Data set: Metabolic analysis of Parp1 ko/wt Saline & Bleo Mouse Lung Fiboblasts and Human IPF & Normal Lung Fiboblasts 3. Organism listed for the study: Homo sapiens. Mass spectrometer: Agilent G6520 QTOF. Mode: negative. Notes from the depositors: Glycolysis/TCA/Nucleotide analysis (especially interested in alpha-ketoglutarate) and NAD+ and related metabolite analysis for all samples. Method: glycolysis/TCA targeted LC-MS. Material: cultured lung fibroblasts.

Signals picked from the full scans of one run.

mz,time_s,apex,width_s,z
697.480,186,2.2e3,15,-
282.041,186,1.7e3,7,-
833.539,186,1.4e3,16,1
811.536,186,8.9e2,27,-
713.509,187,2.9e3,19,-
809.535,187,1.9e3,27,-
1031.015,187,9.9e2,101,-
347.010,187,9.4e2,32,-
176.045,187,7.9e2,23,-
959.977,188,3.0e3,98,-
671.465,188,2.1e3,15,-
808.530,188,1.9e3,10,-
261.061,188,1.5e3,43,-
284.267,188,1.5e3,38,-
685.482,189,4.0e3,15,-
805.517,189,2.6e3,4,-
248.973,189,1.4e3,9,-
140.034,189,1.3e3,19,-
787.515,189,1.2e3,9,-
489.278,189,1.1e3,12,-
647.466,189,1.0e3,20,-
874.701,189,8.4e2,41,-
275.056,189,8.0e2,14,-
945.585,189,8.0e2,20,-
659.474,190,3.0e3,15,1
603.460,190,2.4e3,5,-
813.473,190,2.0e3,9,-
487.131,190,1.5e3,21,-
782.542,190,1.1e3,14,-
492.345,190,9.4e2,15,-
633.472,190,8.8e2,4,-
110.025,191,2.4e3,38,-
303.081,191,2.3e3,46,-
304.068,191,1.1e3,9,-
813.484,192,1.2e3,6,-
116.973,192,9.6e2,7,-
864.574,192,8.6e2,23,-
645.451,192,8.1e2,16,-
379.083,193,1.6e3,19,-
152.038,193,1.5e3,44,-
757.510,193,1.4e3,8,-
785.528,193,1.3e3,30,-
143.108,193,1.1e3,6,-
630.477,193,1.0e3,18,-
600.459,193,8.7e2,11,-
528.307,194,3.3e3,14,-
473.284,194,1.2e3,7,-
508.346,194,8.7e2,18,-
171.101,194,8.6e2,31,-
489.284,194,8.0e2,7,-
572.467,195,1.3e3,6,-
662.479,195,1.1e3,19,-
586.451,195,9.9e2,16,-
829.578,195,8.7e2,7,-
526.292,196,3.2e3,14,1
632.489,196,2.7e3,17,1
218.033,196,1.2e3,34,-
140.036,196,1.0e3,16,-
450.296,196,9.6e2,10,-
784.535,196,9.2e2,11,-
305.024,196,8.8e2,10,-
741.508,197,2.9e3,10,-
781.528,197,1.5e3,18,-
806.566,197,1.4e3,7,-
327.113,197,1.3e3,19,-
284.265,197,1.2e3,5,-
529.309,197,1.2e3,12,-
999.019,197,1.0e3,21,-
460.283,197,1.0e3,12,-
680.351,197,9.7e2,14,1
704.606,197,8.8e2,10,-
131.035,197,8.5e2,17,-
665.293,198,2.7e3,12,-
304.072,198,9.1e2,12,-
786.537,198,8.1e2,15,-
463.294,199,3.6e3,18,-
477.300,199,2.6e3,15,-
481.172,199,8.4e2,26,-
709.373,200,3.4e3,12,1
223.081,200,2.3e3,51,-
245.066,200,1.9e3,34,-
163.060,200,1.8e3,37,-
827.577,200,1.3e3,29,-
572.462,200,1.2e3,14,-
335.226,200,9.1e2,13,-
305.016,201,1.4e3,17,-
666.299,201,1.2e3,15,-
493.333,201,8.9e2,10,-
242.172,201,8.3e2,11,-
801.560,202,3.3e3,30,-
476.277,202,2.8e3,16,-
741.494,202,2.4e3,16,-
321.210,202,1.2e3,17,-
227.199,202,1.1e3,10,-
381.233,202,9.1e2,10,-
826.567,203,2.6e3,35,-
829.593,204,9.9e2,25,-
808.528,204,9.5e2,13,-
469.302,204,8.4e2,14,-
546.417,204,8.0e2,15,-
763.530,205,3.6e3,17,-
783.520,205,2.2e3,28,1
474.359,205,1.4e3,17,-
831.609,205,8.2e2,25,-
703.527,207,1.0e3,5,-
715.490,208,2.0e3,10,-
279.231,208,1.7e3,25,-
450.266,208,1.4e3,7,-
888.625,208,1.1e3,18,-
693.972,209,1.2e3,35,-
472.345,209,1.1e3,10,-
757.505,210,2.2e3,23,-
450.261,210,1.6e3,12,-
307.194,210,1.3e3,8,-
731.491,211,2.3e3,15,1
749.859,211,1.6e3,9,-
309.174,211,1.6e3,11,-
253.216,211,1.3e3,30,-
706.470,211,8.5e2,13,-
446.327,211,8.4e2,12,-
397.227,211,7.9e2,8,-
353.202,212,1.5e3,11,-
705.471,212,1.4e3,15,1
395.389,212,1.4e3,17,-
758.518,212,1.2e3,5,-
279.161,213,3.1e3,13,-
121.033,213,1.7e3,20,-
176.988,213,8.8e2,40,-
395.385,214,1.3e3,23,-
845.650,214,1.1e3,7,-
870.543,214,9.4e2,9,-
417.211,214,9.1e2,11,-
464.302,214,8.6e2,17,-
289.109,214,8.4e2,9,-
583.267,214,8.2e2,12,-
176.043,214,7.8e2,18,-
340.201,215,3.1e3,15,-
438.287,215,7.9e2,15,-
393.371,216,3.2e3,15,-
123.044,216,2.0e3,17,-
381.370,216,1.9e3,20,-
696.481,216,9.1e2,17,-
844.574,216,8.6e2,12,-
153.049,216,7.8e2,7,-
229.087,217,1.1e3,17,-
707.634,218,1.7e3,30,-
1008.012,218,1.2e3,46,-
780.026,218,1.2e3,172,-
131.036,218,1.1e3,10,-
703.541,218,9.9e2,25,-
140.036,218,9.3e2,14,-
795.762,218,7.9e2,7,-
802.570,219,1.1e3,11,-
394.376,219,1.1e3,14,-
303.221,219,9.1e2,7,-
968.995,219,7.8e2,30,-
391.356,220,2.4e3,14,1
151.059,220,2.3e3,74,-
569.253,220,1.5e3,12,-
665.437,220,1.0e3,15,1
796.014,220,9.6e2,11,-
193.065,221,1.7e3,27,-
183.009,221,1.2e3,28,-
796.020,221,9.0e2,70,-
847.641,221,9.0e2,27,-
241.216,222,1.7e3,82,-
555.238,223,1.7e3,11,-
389.341,223,1.1e3,9,-
481.171,223,1.1e3,22,-
403.321,223,8.3e2,8,-
401.316,224,1.6e3,15,-
351.324,224,1.5e3,17,-
389.336,224,1.3e3,17,-
582.374,224,9.9e2,20,-
392.231,224,8.3e2,15,-
390.267,225,3.9e3,15,-
387.324,225,3.7e3,14,-
353.340,225,2.7e3,19,1
434.236,225,2.5e3,15,1
285.100,225,2.3e3,45,-
580.198,225,1.7e3,27,-
386.311,225,9.2e2,10,-
680.578,225,9.2e2,44,-
435.247,225,8.7e2,9,-
545.403,225,8.6e2,16,-
555.346,225,8.4e2,31,-
171.056,226,1.9e3,31,-
708.644,226,1.0e3,17,-
253.218,226,8.9e2,15,-
176.046,226,8.2e2,12,-
704.611,226,8.1e2,21,-
223.084,227,9.5e2,10,-
298.998,227,8.7e2,20,-
121.035,228,1.5e3,12,-
256.059,228,1.1e3,26,-
129.091,228,8.4e2,20,-
385.309,229,2.8e3,15,-
85.029,229,2.0e3,47,-
278.054,230,3.4e3,32,-
572.479,230,1.7e3,27,1
383.297,230,1.6e3,16,-
395.269,230,1.6e3,16,-
410.237,230,1.4e3,16,-
275.168,230,1.3e3,18,-
371.275,230,1.0e3,7,-
685.595,230,9.4e2,29,-
969.006,230,7.9e2,10,-
335.058,231,2.6e3,13,-
121.031,231,1.4e3,12,-
393.253,231,1.3e3,15,-
242.171,231,9.9e2,10,-
539.353,231,9.3e2,8,-
248.973,232,3.7e3,37,-
362.309,232,1.8e3,17,-
221.065,233,1.2e3,47,-
362.236,234,3.2e3,23,-
370.276,234,1.9e3,21,-
325.308,234,1.8e3,12,1
259.096,234,1.3e3,5,-
537.342,234,9.1e2,18,1
174.992,235,8.3e2,61,-
380.090,235,8.2e2,10,-
999.020,235,7.9e2,26,-
369.250,236,2.2e3,23,-
323.294,236,1.1e3,20,-
298.999,236,1.0e3,10,-
571.306,236,8.8e2,18,-
171.098,236,8.0e2,6,-
368.260,237,3.5e3,10,-
489.340,237,1.6e3,22,-
371.270,237,1.1e3,12,-
143.035,238,2.7e3,79,-
95.013,238,1.1e3,55,-
149.044,238,1.1e3,35,-
407.259,238,8.2e2,8,-
721.324,239,1.9e3,37,-
345.255,239,1.1e3,12,-
423.231,240,1.1e3,27,-
818.570,240,1.0e3,7,-
176.045,240,8.8e2,16,-
101.024,241,3.0e3,79,-
71.014,241,2.8e3,60,-
373.165,241,1.1e3,16,-
128.070,241,1.1e3,41,-
181.069,242,3.0e3,57,-
762.520,242,1.8e3,15,-
121.034,242,1.3e3,13,-
259.096,242,1.3e3,5,-
360.223,242,1.1e3,18,-
343.250,243,2.4e3,11,-
298.282,243,1.9e3,25,-
487.323,243,1.7e3,22,1
296.265,243,1.6e3,9,-
227.199,243,1.2e3,6,-
247.041,243,8.7e2,34,-
135.046,243,8.2e2,23,-
242.173,243,7.9e2,10,-
296.268,244,1.8e3,11,-
339.318,245,1.3e3,7,-
349.273,245,1.1e3,25,-
526.340,245,9.3e2,15,-
380.084,245,8.3e2,22,-
343.245,246,2.4e3,9,-
218.033,246,1.6e3,55,-
1008.004,246,1.0e3,29,-
407.254,246,9.4e2,13,-
702.539,246,8.8e2,7,-
90.027,246,8.2e2,19,-
486.311,247,1.6e3,24,-
131.035,247,1.6e3,51,-
325.205,248,2.0e3,15,-
132.091,248,1.2e3,20,-
780.033,248,9.1e2,6,-
796.028,248,8.5e2,34,-
341.108,249,1.4e3,45,-
722.326,249,1.2e3,31,-
316.235,249,1.1e3,10,-
107.034,249,8.3e2,26,-
221.067,250,1.2e3,11,-
259.097,250,7.9e2,11,-
437.277,251,1.2e3,7,-
357.930,251,1.0e3,52,-
358.243,252,2.8e3,14,-
296.266,252,2.3e3,11,-
259.242,252,1.9e3,29,-
595.396,252,9.9e2,28,-
780.570,253,8.4e2,20,-
472.192,254,2.7e3,9,-
873.559,254,1.1e3,8,-
318.228,255,1.5e3,22,-
604.460,255,1.1e3,22,-
149.046,255,1.1e3,26,-
343.237,256,1.7e3,6,-
312.158,256,1.4e3,42,-
253.093,256,9.3e2,7,-
466.310,256,8.9e2,26,-
151.054,256,8.7e2,18,-
1008.017,256,8.4e2,6,-
337.197,257,1.8e3,5,-
762.527,257,1.2e3,19,-
375.219,258,1.2e3,7,-
905.523,258,1.0e3,15,1
229.019,258,1.0e3,14,-
380.089,258,8.8e2,6,-
321.235,259,1.7e3,26,-
291.227,259,1.3e3,6,-
122.068,259,1.1e3,17,-
895.553,260,2.2e3,27,1
1087.579,260,1.2e3,13,1
337.305,260,8.6e2,22,-
347.007,260,7.8e2,19,-
481.284,261,3.7e3,26,-
897.564,261,2.7e3,26,1
893.552,261,8.9e2,28,-
779.577,262,1.0e3,14,-
897.018,262,9.0e2,102,-
894.563,262,8.2e2,14,-
880.505,263,1.3e3,21,-
905.519,263,1.2e3,15,1
116.970,263,9.5e2,15,-
899.569,264,2.9e3,22,1
482.286,264,1.2e3,22,-
376.222,265,7.8e2,12,-
879.502,266,2.0e3,22,-
842.528,266,9.9e2,22,-
292.070,266,9.7e2,12,-
449.308,266,8.8e2,24,-
1031.014,266,8.8e2,10,-
221.067,266,8.6e2,8,-
271.228,267,3.9e3,20,1
291.212,268,2.0e3,5,-
764.537,268,1.2e3,20,-
375.219,269,1.7e3,11,-
358.246,269,1.3e3,9,-
150.933,269,1.0e3,65,-
849.552,269,9.7e2,17,-
847.542,270,1.7e3,18,1
166.029,271,1.8e3,62,-
457.280,271,1.6e3,22,1
1174.215,271,1.5e3,16,-
467.303,271,1.1e3,24,-
344.154,271,9.6e2,13,-
297.246,272,3.4e3,17,-
829.486,272,1.2e3,17,1
293.200,273,2.1e3,8,-
265.215,273,1.8e3,16,-
399.253,273,1.6e3,14,1
268.064,273,1.4e3,13,-
289.197,273,1.3e3,7,-
312.253,273,9.7e2,15,-
873.694,273,7.8e2,12,-
353.220,274,1.1e3,19,-
151.052,274,8.2e2,7,-
349.205,275,2.6e3,14,1
121.031,275,1.7e3,30,-
805.487,275,1.4e3,19,1
901.550,275,1.0e3,14,-
275.052,275,9.2e2,50,-
383.233,276,1.8e3,13,-
513.316,276,8.1e2,7,-
239.200,277,3.5e3,19,1
535.301,277,1.6e3,14,-
261.061,278,1.1e3,26,-
795.525,279,1.2e3,4,-
380.083,279,9.4e2,14,-
129.092,279,8.4e2,45,-
381.213,280,1.7e3,6,-
729.269,280,1.4e3,6,1
1008.003,280,1.1e3,28,-
497.289,280,9.0e2,9,-
218.035,280,8.6e2,4,-
407.265,281,3.0e3,17,-
247.169,281,2.8e3,18,1
857.972,281,2.5e3,21,-
379.206,281,1.8e3,9,-
323.189,281,1.4e3,16,-
683.286,281,1.0e3,8,-
473.190,281,9.9e2,27,-
212.090,282,1.1e3,7,-
115.075,283,1.4e3,40,-
342.150,283,8.9e2,10,-
499.290,284,1.5e3,16,1
497.285,284,1.1e3,14,-
311.290,284,8.0e2,24,-
291.201,284,7.9e2,7,-
229.206,285,2.9e3,16,-
312.152,285,9.6e2,7,-
121.033,286,1.3e3,35,-
408.274,286,8.2e2,10,-
421.229,287,1.5e3,24,-
203.010,287,8.8e2,7,-
226.189,289,3.2e3,18,-
463.325,289,1.2e3,27,-
356.206,290,3.9e3,22,-
235.173,290,8.4e2,13,-
285.101,291,2.1e3,23,-
505.256,291,1.6e3,25,1
305.018,291,9.1e2,40,-
219.139,291,8.8e2,17,-
269.237,292,3.7e3,10,-
